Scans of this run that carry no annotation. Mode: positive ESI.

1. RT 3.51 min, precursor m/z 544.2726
(120.0832,415);
(143.1191,222);
(159.0918,206);
(166.0890,336);
(169.0989,256);
(188.0695,550);
(201.1226,420);
(213.1577,214);
(221.1287,212);
(229.1213,206);
(229.1548,578);
(242.1496,252);
(249.1216,815);
(267.1351,1000);
(268.1352,244);
(277.1165,464);
(278.1220,303);
(300.1559,350);
(302.0953,300);
(313.1832,681);
(378.1780,243);
(525.2333,199)

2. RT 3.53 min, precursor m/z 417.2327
(84.0445,107);
(86.0997,229);
(110.0765,338);
(120.0841,188);
(126.0586,102);
(129.1052,363);
(132.1018,142);
(143.1240,119);
(173.1292,149);
(183.1186,163);
(184.0748,109);
(184.0968,134);
(201.1236,1000);
(202.1265,110);
(223.1160,104);
(234.1360,110);
(241.0823,123);
(251.0954,111);
(264.0850,122);
(272.1385,124);
(277.1418,118);
(365.1075,108)

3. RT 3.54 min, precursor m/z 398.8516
(110.0733,305);
(112.0879,194);
(120.0838,1000);
(120.1105,165);
(129.1038,232);
(136.0769,240);
(143.1188,145);
(155.0819,222);
(169.0977,156);
(171.1084,141);
(175.1105,128);
(197.1038,206);
(199.1812,155);
(212.0994,136);
(224.1830,128);
(229.1517,162);
(231.1093,272);
(236.1149,125);
(277.1443,185);
(362.2134,143);
(392.7410,190);
(394.2477,136)

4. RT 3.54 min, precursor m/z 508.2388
(101.0735,206);
(110.0743,284);
(120.0826,1000);
(121.0845,171);
(129.1024,210);
(136.0751,358);
(139.0506,173);
(159.0928,579);
(166.0880,345);
(171.1145,220);
(183.1115,175);
(184.0714,648);
(185.0547,384);
(201.1242,463);
(202.0811,583);
(212.0711,196);
(215.1331,163);
(229.1172,194);
(230.0775,934);
(231.0851,220);
(238.1228,169);
(288.1646,181)

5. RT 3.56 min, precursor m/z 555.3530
(86.1015,149);
(120.0847,86);
(129.0704,71);
(129.1037,106);
(130.0901,73);
(136.0809,93);
(147.1123,129);
(166.0904,87);
(167.0802,69);
(201.1243,185);
(212.1049,88);
(218.1508,105);
(229.1530,168);
(259.1434,96);
(268.1560,96);
(297.1560,91);
(325.1456,85);
(496.3566,127);
(546.8486,73);
(552.7248,71);
(553.3164,77);
(555.3539,1000)

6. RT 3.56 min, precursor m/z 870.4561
(187.1091,94);
(213.0846,124);
(228.1339,89);
(243.1358,100);
(259.1030,102);
(279.1771,99);
(398.1658,237);
(399.2147,74);
(469.2372,164);
(497.2288,292);
(524.2615,78);
(622.2825,75);
(623.2767,108);
(628.3287,1000);
(629.3258,332);
(630.3304,149);
(640.3019,149);
(681.3157,80);
(721.3469,207);
(739.3613,298);
(740.3569,166);
(870.4542,574)

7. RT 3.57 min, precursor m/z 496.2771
(86.1009,797);
(120.0831,512);
(127.0506,351);
(129.1064,576);
(132.1049,396);
(136.0769,460);
(157.0980,498);
(171.1123,461);
(173.0549,543);
(187.1429,405);
(199.0720,300);
(201.1242,488);
(215.1380,430);
(217.0808,357);
(229.1202,484);
(233.1510,1000);
(302.0967,526);
(316.1147,320);
(345.1379,317);
(373.1362,458);
(478.2859,306);
(496.2745,816)

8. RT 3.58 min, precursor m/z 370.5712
(84.0864,170);
(86.0999,212);
(102.0528,173);
(110.0776,206);
(113.0706,191);
(129.1038,258);
(132.1063,170);
(155.0815,293);
(157.1076,371);
(157.1364,163);
(183.1518,166);
(187.0736,244);
(225.1703,229);
(235.1222,689);
(236.1203,223);
(242.1971,444);
(256.1275,210);
(269.2025,187);
(270.1914,507);
(284.1205,499);
(355.2790,1000);
(356.2794,225)

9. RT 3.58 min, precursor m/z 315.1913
(86.1028,88);
(105.0341,68);
(116.0747,181);
(120.0835,1000);
(121.0873,94);
(129.1105,88);
(134.1033,81);
(141.0419,76);
(144.0867,67);
(149.0616,92);
(182.1654,86);
(185.1052,98);
(197.1320,133);
(215.1448,79);
(229.1118,68);
(237.1335,185);
(254.1635,166);
(255.1485,67);
(256.1132,74);
(263.1316,69);
(268.1229,98);
(312.1294,67)

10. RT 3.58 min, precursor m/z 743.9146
(150.0607,54);
(189.1250,51);
(203.1206,48);
(279.1287,63);
(311.1332,53);
(316.1461,115);
(443.2548,56);
(503.2232,55);
(512.3002,48);
(588.3053,70);
(589.1108,49);
(595.7116,55);
(639.2775,50);
(665.7841,69);
(698.7006,51);
(703.6591,49);
(732.3191,59);
(740.4173,72);
(740.8233,146);
(741.3765,83);
(742.3410,84);
(743.9144,1000)

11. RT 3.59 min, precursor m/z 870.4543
(217.0849,59);
(287.1337,125);
(398.1649,291);
(400.1717,83);
(497.2386,245);
(498.2318,55);
(511.2492,118);
(543.2563,57);
(610.3021,63);
(611.3008,70);
(613.3066,62);
(622.2827,88);
(626.2715,68);
(628.3267,1000);
(629.3321,298);
(630.3300,67);
(640.2888,276);
(641.2963,71);
(711.3793,55);
(739.3584,306);
(740.3627,176);
(870.4523,669)

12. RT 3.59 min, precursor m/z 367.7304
(86.1002,218);
(110.0736,303);
(120.0843,285);
(129.1062,392);
(136.0884,119);
(155.0824,176);
(157.1102,99);
(157.1341,365);
(166.0582,165);
(181.1120,119);
(183.1532,120);
(201.1221,156);
(207.1214,244);
(209.1029,127);
(225.1719,151);
(235.1171,1000);
(237.0984,167);
(256.1336,100);
(270.1888,158);
(284.1245,192);
(306.1543,423);
(355.2824,412)

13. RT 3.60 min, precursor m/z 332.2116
(86.0994,114);
(105.0333,116);
(110.0743,643);
(120.0808,127);
(121.0876,110);
(138.0690,196);
(149.0608,275);
(162.1027,147);
(166.0620,254);
(166.0872,140);
(173.0956,205);
(173.1210,136);
(181.1077,479);
(189.1121,139);
(207.1241,226);
(209.1069,406);
(225.1823,100);
(235.1203,1000);
(236.1218,110);
(237.1121,146);
(304.2141,110);
(306.1543,202)

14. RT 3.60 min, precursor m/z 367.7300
(86.1016,113);
(110.0760,178);
(112.0930,82);
(120.0814,220);
(121.1038,73);
(129.1018,109);
(130.0871,77);
(157.1354,381);
(162.0974,117);
(166.0620,80);
(181.1095,79);
(185.1287,104);
(201.1236,101);
(207.1171,121);
(209.1039,323);
(219.0886,85);
(235.1183,1000);
(270.1950,82);
(284.1166,89);
(306.1520,206);
(307.1534,115);
(355.2820,310)

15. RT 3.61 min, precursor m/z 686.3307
(202.0825,414);
(229.1550,1000);
(230.1135,212);
(230.1561,389);
(242.1110,257);
(257.1239,256);
(285.1171,280);
(303.1278,544);
(358.1717,212);
(368.1544,341);
(386.1652,414);
(440.2190,355);
(458.2201,365);
(674.3306,335);
(679.8585,496);
(679.9943,403);
(680.3546,774);
(680.6531,210);
(680.8572,335);
(683.3467,279);
(683.3882,230);
(686.3324,936)

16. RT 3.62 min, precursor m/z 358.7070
(86.1003,364);
(113.0740,140);
(115.0873,174);
(116.0731,379);
(120.0842,423);
(129.1028,115);
(157.1129,113);
(173.1281,1000);
(174.1311,413);
(185.1056,310);
(195.1119,296);
(201.1260,231);
(212.1407,115);
(237.1341,750);
(238.1372,196);
(254.1607,853);
(259.1139,113);
(259.1556,245);
(284.1222,122);
(341.1896,153);
(346.1675,124);
(356.2046,197)

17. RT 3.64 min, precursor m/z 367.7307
(86.0995,198);
(87.1032,36);
(110.0745,266);
(129.1047,69);
(136.0891,46);
(157.1355,294);
(162.1045,76);
(166.0623,189);
(181.1086,120);
(185.1305,64);
(207.1229,262);
(209.1027,227);
(217.1082,49);
(219.0873,36);
(235.1183,1000);
(236.1201,151);
(304.1766,87);
(306.1557,225);
(307.1583,37);
(322.1852,68);
(323.1880,35);
(350.1858,37)

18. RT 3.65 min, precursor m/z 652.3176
(145.0613,458);
(197.1256,159);
(202.0813,404);
(229.1167,159);
(231.1099,219);
(257.1282,196);
(303.1318,199);
(386.1651,353);
(404.1877,256);
(470.2176,207);
(487.2424,173);
(517.1969,176);
(563.7820,398);
(629.3337,765);
(629.8414,431);
(630.3339,194);
(640.6456,168);
(640.9828,237);
(646.3128,481);
(646.6402,449);
(646.9868,222);
(652.3190,1000)

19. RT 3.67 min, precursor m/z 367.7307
(86.0997,141);
(110.0743,269);
(120.0826,106);
(128.1055,35);
(129.1042,46);
(157.1340,214);
(158.1404,34);
(162.1020,90);
(166.0626,132);
(166.0906,33);
(181.1066,113);
(207.1250,126);
(209.1033,117);
(219.0843,53);
(230.1558,38);
(235.1182,1000);
(236.1197,119);
(237.1059,37);
(304.1752,66);
(306.1545,223);
(307.1586,46);
(322.1828,48)

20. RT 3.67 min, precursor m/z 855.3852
(132.1044,107);
(182.0853,102);
(239.1041,474);
(293.1208,170);
(341.1798,121);
(350.1340,342);
(368.1432,282);
(369.1453,98);
(503.2473,150);
(531.2073,586);
(534.2512,115);
(671.8386,173);
(672.3091,226);
(722.3383,95);
(736.3335,142);
(736.8319,257);
(737.8354,127);
(741.3425,721);
(742.3468,264);
(764.8536,243);
(853.4122,121);
(855.3891,1000)

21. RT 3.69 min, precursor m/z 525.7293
(86.1008,223);
(102.0576,186);
(120.0822,336);
(129.1042,635);
(130.0679,442);
(136.0774,225);
(147.1148,219);
(159.0923,512);
(170.0611,205);
(190.0694,187);
(199.0872,396);
(201.1248,262);
(225.0655,283);
(240.1354,452);
(245.0757,307);
(256.1028,184);
(260.1958,619);
(273.1349,1000);
(362.1000,182);
(389.2329,357);
(497.1278,179);
(508.7030,283)

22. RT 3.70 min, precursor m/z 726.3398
(129.1051,90);
(132.1045,40);
(185.1641,35);
(213.1602,62);
(215.1444,86);
(263.1373,78);
(344.1922,38);
(373.1708,51);
(378.2230,42);
(535.2037,34);
(558.2358,56);
(583.3510,34);
(585.2582,40);
(631.2770,38);
(668.3074,41);
(698.2762,72);
(723.3611,75);
(723.4011,59);
(723.8325,35);
(724.0256,54);
(724.3630,55);
(726.3337,1000)

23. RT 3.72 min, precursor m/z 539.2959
(86.0999,402);
(110.0728,934);
(120.0831,510);
(132.1035,779);
(166.0854,240);
(169.1360,503);
(197.1265,451);
(215.1383,481);
(216.0967,302);
(243.1360,184);
(244.0932,325);
(245.1870,481);
(263.1414,1000);
(277.1139,187);
(310.2144,365);
(331.1647,227);
(331.6721,290);
(350.1903,213);
(441.3003,371);
(467.2492,343);
(493.2015,197);
(494.2221,225)

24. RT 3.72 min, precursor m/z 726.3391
(129.1048,154);
(227.0638,44);
(229.1588,37);
(244.1314,44);
(258.1476,42);
(294.1742,47);
(300.1848,37);
(422.1753,35);
(423.2196,72);
(430.1962,30);
(454.2362,35);
(489.7133,42);
(535.2217,56);
(604.8014,35);
(612.3507,32);
(657.2917,31);
(668.2866,30);
(698.2935,37);
(717.3465,51);
(723.3472,34);
(724.3404,55);
(726.3370,1000)

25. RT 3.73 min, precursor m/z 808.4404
(215.1370,35);
(229.1557,33);
(349.1481,31);
(448.2131,38);
(493.2649,31);
(494.2175,33);
(543.2870,28);
(545.1830,27);
(576.3047,25);
(619.2781,34);
(620.3161,26);
(687.9058,31);
(701.7449,38);
(703.3613,26);
(743.4062,25);
(747.8442,25);
(755.7108,28);
(788.7910,27);
(805.4405,25);
(806.4054,38);
(806.8984,28);
(808.4419,1000)

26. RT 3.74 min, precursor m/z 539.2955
(86.1008,447);
(110.0728,1000);
(120.0828,309);
(132.1043,602);
(136.0784,471);
(143.1197,280);
(169.1354,399);
(197.1280,469);
(215.1388,358);
(216.1005,743);
(244.0927,311);
(245.1835,915);
(263.1420,710);
(277.1178,385);
(293.1130,505);
(310.2082,358);
(342.1904,396);
(466.7456,427);
(467.2498,524);
(493.2003,573);
(513.2789,404);
(539.2885,303)

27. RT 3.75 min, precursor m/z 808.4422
(215.1450,72);
(228.1614,78);
(342.1851,101);
(373.1877,74);
(542.2958,68);
(567.2637,101);
(575.8062,94);
(582.7958,69);
(609.8071,71);
(615.3105,76);
(665.2213,70);
(672.3573,76);
(672.8602,91);
(680.3560,96);
(687.2263,70);
(717.3817,80);
(731.0036,79);
(742.9124,78);
(743.3967,89);
(759.7975,76);
(806.3970,100);
(808.4462,1000)

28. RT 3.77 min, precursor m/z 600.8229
(116.0732,998);
(226.1173,580);
(229.1578,268);
(297.1934,515);
(323.1720,497);
(324.1555,227);
(325.1905,299);
(333.6810,679);
(334.1846,355);
(359.1724,386);
(382.2088,1000);
(382.7076,384);
(392.2296,294);
(420.2197,421);
(430.7315,331);
(438.2306,523);
(444.2600,860);
(472.2516,871);
(473.2609,413);
(535.2833,937);
(543.7902,261);
(569.3038,514)

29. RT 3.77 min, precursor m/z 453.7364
(120.0836,499);
(129.1028,340);
(136.0768,909);
(167.0488,479);
(173.1290,888);
(175.1138,257);
(184.0718,806);
(185.0569,434);
(201.1229,459);
(202.0832,496);
(213.0495,321);
(229.1567,324);
(230.0783,1000);
(254.1623,448);
(284.1139,267);
(288.2050,340);
(386.1673,279);
(416.2441,251);
(417.2393,761);
(418.2453,306);
(451.2305,621);
(452.2269,324)

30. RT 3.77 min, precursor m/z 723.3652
(129.1044,667);
(166.0875,131);
(185.1646,1000);
(213.1605,522);
(229.1544,488);
(240.1366,239);
(244.1264,137);
(294.1784,400);
(316.1112,233);
(373.1721,174);
(374.1754,127);
(378.1442,157);
(429.1950,167);
(558.2330,130);
(559.2462,128);
(583.3067,146);
(585.2493,135);
(629.3342,134);
(652.3116,177);
(717.0253,177);
(719.4089,127);
(723.3611,558)

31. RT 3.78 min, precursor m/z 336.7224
(86.0989,68);
(110.0698,91);
(115.0884,79);
(120.0906,66);
(132.1058,122);
(143.1165,61);
(155.0958,58);
(166.0895,54);
(169.1103,116);
(186.1393,133);
(197.1058,135);
(206.0582,54);
(214.1326,247);
(247.0923,64);
(282.1934,116);
(293.0911,103);
(299.2169,1000);
(300.2207,158);
(310.1855,56);
(326.2340,137);
(327.2137,304);
(328.2188,125)

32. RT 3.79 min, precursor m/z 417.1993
(86.0973,127);
(110.0737,518);
(115.0892,146);
(120.0828,504);
(155.0923,370);
(234.1356,219);
(242.1152,130);
(250.1256,126);
(252.1453,358);
(263.1397,1000);
(270.1064,107);
(278.1240,763);
(279.1230,113);
(295.1510,387);
(350.1555,98);
(363.1785,174);
(381.1883,133);
(389.1531,589);
(390.1561,97);
(406.1829,447);
(407.1669,523);
(408.1687,223)

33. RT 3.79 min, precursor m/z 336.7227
(86.1002,123);
(120.0803,63);
(132.1025,221);
(143.1167,71);
(146.0298,63);
(154.0983,71);
(155.0825,151);
(169.1095,224);
(186.1367,70);
(197.1034,254);
(206.0608,54);
(214.1304,327);
(215.1307,69);
(231.1552,80);
(233.1486,80);
(282.1920,240);
(299.2188,1000);
(300.2182,282);
(310.1879,93);
(326.2279,153);
(327.2158,461);
(328.2133,182)

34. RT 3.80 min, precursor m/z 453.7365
(86.0997,128);
(116.0739,105);
(120.0839,197);
(132.1018,135);
(173.1299,1000);
(187.1040,112);
(195.1103,121);
(201.1200,125);
(202.0870,179);
(215.1393,124);
(229.1526,196);
(230.0792,101);
(237.1342,111);
(244.1294,103);
(254.1597,353);
(302.1655,353);
(325.1496,133);
(343.1614,145);
(351.6971,137);
(401.2295,124);
(402.2215,181);
(417.2474,186)

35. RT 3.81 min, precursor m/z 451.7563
(86.0991,189);
(87.0562,75);
(120.0913,83);
(143.0455,64);
(173.1294,1000);
(174.1314,122);
(229.1519,106);
(230.0730,78);
(230.1595,77);
(237.1437,155);
(240.1380,66);
(279.1684,81);
(303.1723,61);
(304.1726,76);
(326.1567,68);
(351.6992,156);
(352.2048,90);
(373.2271,98);
(384.1981,69);
(401.2256,104);
(402.2332,68);
(428.6863,59)

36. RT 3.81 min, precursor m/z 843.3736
(182.0824,88);
(187.1089,83);
(229.1524,107);
(243.1803,102);
(371.1329,148);
(393.6991,88);
(459.2419,126);
(470.1984,80);
(535.2446,79);
(572.3033,81);
(597.1959,106);
(613.0289,104);
(682.3627,81);
(688.5735,84);
(690.8950,90);
(695.6677,97);
(712.3166,111);
(721.3135,90);
(840.8599,80);
(840.9143,82);
(841.4917,80);
(843.3756,1000)

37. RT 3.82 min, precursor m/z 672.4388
(120.0834,317);
(130.0663,229);
(143.0844,182);
(183.1490,959);
(187.0939,171);
(205.0992,180);
(211.1458,537);
(215.1340,374);
(240.0995,248);
(243.1244,247);
(245.1294,171);
(249.1246,159);
(251.1230,389);
(258.1086,170);
(263.1357,265);
(277.1195,207);
(318.1820,158);
(337.1494,200);
(355.1558,245);
(415.2350,1000);
(416.2330,293);
(672.4292,679)

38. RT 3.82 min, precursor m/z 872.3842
(375.2063,77);
(453.7492,79);
(501.7417,80);
(526.2921,88);
(557.2991,104);
(611.7933,77);
(614.3195,115);
(643.2548,79);
(645.3141,94);
(725.7758,78);
(731.7106,95);
(734.7285,78);
(844.3799,84);
(861.1992,88);
(861.3957,93);
(861.6284,214);
(867.6644,87);
(868.6323,90);
(869.3702,111);
(869.4469,88);
(870.4496,95);
(872.3834,1000)

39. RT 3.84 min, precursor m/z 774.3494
(86.1019,107);
(158.0447,75);
(201.1211,67);
(227.0983,114);
(231.0586,139);
(273.0682,212);
(326.1717,75);
(327.1748,68);
(342.0936,79);
(360.1025,88);
(370.0880,67);
(388.0971,1000);
(389.1001,146);
(455.1767,72);
(473.1841,418);
(474.1837,75);
(501.1789,875);
(502.1844,365);
(543.3205,50);
(572.2182,592);
(573.2217,167);
(643.2557,135)

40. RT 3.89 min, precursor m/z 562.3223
(86.1015,297);
(120.0846,653);
(167.0827,481);
(173.1287,927);
(185.0931,784);
(186.0962,236);
(201.1246,306);
(217.1330,1000);
(223.1083,174);
(231.1735,225);
(245.1285,863);
(252.1046,204);
(280.1631,405);
(287.1402,203);
(298.1742,466);
(314.1495,587);
(332.1582,705);
(399.2264,190);
(415.2542,879);
(417.2489,493);
(427.2307,195);
(562.3199,540)

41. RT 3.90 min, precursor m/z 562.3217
(86.1001,171);
(120.0825,583);
(155.0809,180);
(157.0976,294);
(167.0827,421);
(173.1290,437);
(185.0934,1000);
(201.1244,474);
(217.1329,774);
(223.1052,154);
(231.1719,335);
(245.1261,883);
(280.1663,266);
(298.1750,356);
(314.1491,620);
(332.1594,546);
(415.2542,508);
(416.2538,168);
(417.2474,286);
(427.2348,311);
(445.2415,219);
(562.3194,510)

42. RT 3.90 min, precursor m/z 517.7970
(102.0557,157);
(120.0825,735);
(132.0999,183);
(173.1319,700);
(201.0888,1000);
(201.1242,344);
(202.0841,122);
(205.1010,117);
(215.1405,315);
(229.1564,149);
(245.1819,164);
(254.1473,139);
(272.1735,134);
(321.2166,115);
(325.1945,119);
(334.1330,181);
(370.2447,233);
(398.2379,129);
(431.2331,112);
(469.3047,123);
(499.3188,168);
(504.3150,134)

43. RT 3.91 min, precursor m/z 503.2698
(86.1003,131);
(120.0823,301);
(130.0910,124);
(136.0777,135);
(147.1155,182);
(184.0972,121);
(201.1233,1000);
(214.1197,241);
(215.1150,133);
(228.1367,191);
(229.1201,203);
(235.1032,121);
(245.0848,122);
(263.1366,150);
(279.1631,148);
(329.1476,381);
(343.1652,112);
(397.2074,348);
(417.2427,141);
(451.2294,227);
(490.2402,112);
(503.2626,141)

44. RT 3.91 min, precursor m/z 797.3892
(136.0764,292);
(182.0894,210);
(226.1178,558);
(229.1597,424);
(263.1359,926);
(264.1442,485);
(364.6982,201);
(389.1823,595);
(390.1785,203);
(391.1726,261);
(407.1934,1000);
(408.1903,485);
(429.2651,211);
(446.2028,204);
(547.7714,495);
(585.3015,783);
(614.2959,622);
(615.2799,246);
(630.8286,201);
(642.3385,216);
(795.3431,267);
(795.3856,454)

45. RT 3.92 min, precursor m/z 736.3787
(136.0767,195);
(175.1077,299);
(359.1145,199);
(415.2543,518);
(416.2551,203);
(472.2761,727);
(473.2759,307);
(503.2729,196);
(562.3203,292);
(583.7709,284);
(584.2975,279);
(592.7875,252);
(619.3438,199);
(635.3265,203);
(640.3237,1000);
(640.8186,789);
(649.3339,308);
(649.8173,527);
(698.8654,457);
(699.3779,277);
(699.8652,363);
(736.3781,579)

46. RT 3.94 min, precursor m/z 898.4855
(215.1401,103);
(243.1149,103);
(244.1371,148);
(279.1297,128);
(381.2130,102);
(410.2335,132);
(413.1671,124);
(438.2301,393);
(525.2634,155);
(636.3065,127);
(654.3062,375);
(657.3779,130);
(739.3879,111);
(749.3859,149);
(754.4337,253);
(755.4379,125);
(767.3943,475);
(768.4019,98);
(787.1592,118);
(843.1309,130);
(844.6368,101);
(898.4877,1000)

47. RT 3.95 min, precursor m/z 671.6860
(84.0496,39);
(86.0998,64);
(120.0831,107);
(130.0693,53);
(136.0776,52);
(159.0909,108);
(191.1168,54);
(211.1418,45);
(212.1382,71);
(215.1376,54);
(229.1507,40);
(251.1243,40);
(263.1374,1000);
(264.1380,167);
(298.6743,57);
(323.1715,100);
(408.1510,58);
(457.2542,52);
(508.9448,44);
(585.3029,138);
(624.3263,47);
(669.1061,41)

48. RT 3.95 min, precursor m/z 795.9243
(120.0819,68);
(229.1541,1000);
(230.1543,94);
(245.0724,72);
(263.1380,527);
(323.1677,60);
(358.1583,59);
(455.1658,141);
(456.1756,63);
(474.2394,106);
(552.3082,67);
(559.2236,113);
(559.2554,94);
(584.2127,98);
(585.2968,438);
(586.3032,232);
(664.8598,97);
(665.3658,86);
(699.2473,97);
(787.4114,96);
(794.4119,72);
(795.9213,745)

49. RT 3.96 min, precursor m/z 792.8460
(229.1554,1000);
(230.1554,128);
(245.0789,67);
(263.1403,300);
(323.1695,102);
(340.1505,65);
(455.1841,53);
(456.1753,86);
(473.2751,67);
(559.2330,180);
(572.2194,55);
(584.2107,78);
(585.2986,205);
(586.3038,65);
(699.2428,72);
(701.2487,55);
(787.3777,87);
(788.3749,77);
(789.4497,85);
(790.3058,52);
(790.4300,66);
(790.8314,51)

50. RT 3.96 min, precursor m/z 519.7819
(86.0974,174);
(120.0842,1000);
(121.0846,148);
(129.0704,142);
(129.1030,118);
(132.1035,294);
(136.0765,253);
(187.0856,150);
(199.1815,136);
(200.1403,173);
(215.1395,999);
(231.1194,111);
(233.1622,108);
(235.1200,322);
(241.0801,119);
(243.1338,145);
(274.1169,114);
(277.1225,149);
(279.1799,195);
(318.1754,124);
(398.1808,284);
(399.2552,168)

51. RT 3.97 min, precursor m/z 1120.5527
(229.1628,20);
(231.1667,24);
(398.1679,22);
(497.2396,29);
(628.3268,223);
(629.3338,61);
(630.3345,52);
(741.4137,39);
(742.4119,21);
(870.4405,20);
(873.3464,18);
(888.1119,21);
(889.3876,25);
(890.3947,69);
(989.4662,42);
(990.4559,50);
(991.4708,30);
(1062.3114,19);
(1114.5228,22);
(1116.6221,20);
(1117.5658,27);
(1120.5503,1000)

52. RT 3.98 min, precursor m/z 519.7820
(120.0825,1000);
(129.1031,143);
(132.1036,277);
(136.0772,304);
(182.0840,135);
(215.1391,829);
(225.1282,137);
(228.1365,154);
(229.1533,164);
(235.1208,465);
(236.1224,134);
(241.0811,194);
(243.1358,288);
(245.1810,143);
(279.1702,769);
(280.1736,212);
(398.1820,399);
(399.1855,160);
(399.2556,155);
(426.1757,132);
(459.2274,197);
(519.7887,138)

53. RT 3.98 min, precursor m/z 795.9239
(229.1551,931);
(230.1533,168);
(263.1386,497);
(264.1407,235);
(279.1709,109);
(340.1528,89);
(394.2083,92);
(469.2013,95);
(474.2569,95);
(476.2516,106);
(559.2635,94);
(585.3036,671);
(586.3047,192);
(632.2512,87);
(665.3497,99);
(666.6849,96);
(699.2596,120);
(705.7164,89);
(710.1428,87);
(792.4381,87);
(793.3948,135);
(795.9240,1000)

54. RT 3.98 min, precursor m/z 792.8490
(185.0947,103);
(229.1561,1000);
(230.1548,157);
(263.1353,214);
(476.6843,103);
(501.1806,102);
(516.2316,101);
(544.3056,133);
(559.2371,192);
(584.2086,111);
(585.2977,290);
(586.3068,109);
(615.3552,239);
(632.2421,116);
(676.2709,101);
(700.8564,110);
(746.0057,124);
(757.3829,113);
(759.6838,114);
(789.4309,310);
(790.3615,157);
(790.4548,120)

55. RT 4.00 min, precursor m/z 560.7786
(86.0998,117);
(132.1037,209);
(213.0874,229);
(223.1078,950);
(224.1109,112);
(231.1699,278);
(251.1037,706);
(252.1055,91);
(269.1246,92);
(270.1096,136);
(287.1336,310);
(370.1698,141);
(380.1447,1000);
(381.1505,198);
(398.1635,772);
(399.1710,101);
(465.2321,93);
(480.2084,115);
(493.2308,298);
(497.2357,246);
(498.2455,101);
(511.2478,101)

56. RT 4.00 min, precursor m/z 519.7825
(86.1000,243);
(102.0564,116);
(120.0832,872);
(132.1035,455);
(155.0811,152);
(207.1239,112);
(215.1399,1000);
(216.1423,133);
(225.1221,104);
(235.1191,755);
(243.1343,191);
(245.1887,128);
(279.1718,435);
(293.1122,147);
(388.1479,159);
(398.1785,308);
(399.1870,130);
(399.2560,275);
(431.2405,147);
(449.2440,104);
(459.2333,321);
(477.2435,166)

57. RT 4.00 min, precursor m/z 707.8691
(231.1694,227);
(280.1672,172);
(298.1747,98);
(415.2533,1000);
(416.2563,146);
(430.1553,159);
(549.2748,151);
(549.7714,148);
(562.3250,277);
(583.7828,391);
(584.2860,229);
(592.7867,187);
(593.2966,134);
(635.3398,96);
(635.8366,151);
(640.3220,664);
(640.8287,235);
(641.3218,266);
(649.3300,211);
(649.8262,111);
(698.8569,126);
(707.8705,710)

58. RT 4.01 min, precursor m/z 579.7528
(84.0863,148);
(86.0993,111);
(143.1237,79);
(159.0986,91);
(171.1081,108);
(217.0865,83);
(223.1075,151);
(229.1505,83);
(233.1570,92);
(251.1104,86);
(279.1713,117);
(286.1588,85);
(290.1154,84);
(338.1074,82);
(368.1568,95);
(427.7167,89);
(429.8962,83);
(464.6788,131);
(473.6835,84);
(523.2156,219);
(523.7151,149);
(579.7497,1000)

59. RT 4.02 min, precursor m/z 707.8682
(86.1007,116);
(185.0933,154);
(231.1697,501);
(280.1680,150);
(298.1758,174);
(314.1494,135);
(415.2535,1000);
(416.2547,206);
(430.1550,159);
(500.7395,215);
(549.2685,155);
(562.3207,272);
(583.7784,380);
(584.2820,258);
(592.7854,250);
(593.2834,185);
(635.3318,118);
(640.3224,397);
(640.8205,265);
(641.3280,130);
(649.3259,221);
(707.8688,635)

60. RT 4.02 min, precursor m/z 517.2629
(86.0998,222);
(120.0856,186);
(132.1031,415);
(136.0774,161);
(143.1191,169);
(171.1185,187);
(207.1198,152);
(215.1400,996);
(216.1420,176);
(233.1470,173);
(235.1183,1000);
(243.1350,208);
(268.1649,163);
(284.2010,231);
(293.1092,212);
(370.1801,157);
(385.2441,186);
(398.1750,291);
(399.2601,269);
(440.2365,217);
(459.2331,255);
(477.2423,199)

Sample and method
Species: Homo sapiens
Acquired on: maXis
Preparation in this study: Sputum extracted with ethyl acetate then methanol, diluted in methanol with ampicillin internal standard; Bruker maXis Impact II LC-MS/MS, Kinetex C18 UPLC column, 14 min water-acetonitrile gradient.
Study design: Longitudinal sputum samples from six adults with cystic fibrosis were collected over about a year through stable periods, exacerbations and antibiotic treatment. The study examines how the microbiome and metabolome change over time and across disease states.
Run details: extract: ethyl acetate and methanol; method: Bruker maXis Impact II, C18 reversed-phase LC-MS/MS; material: sputum; clinical group: cystic fibrosis
Project: Longitudinal CF Sputum Samples
Keywords: Cystic Fibrosis
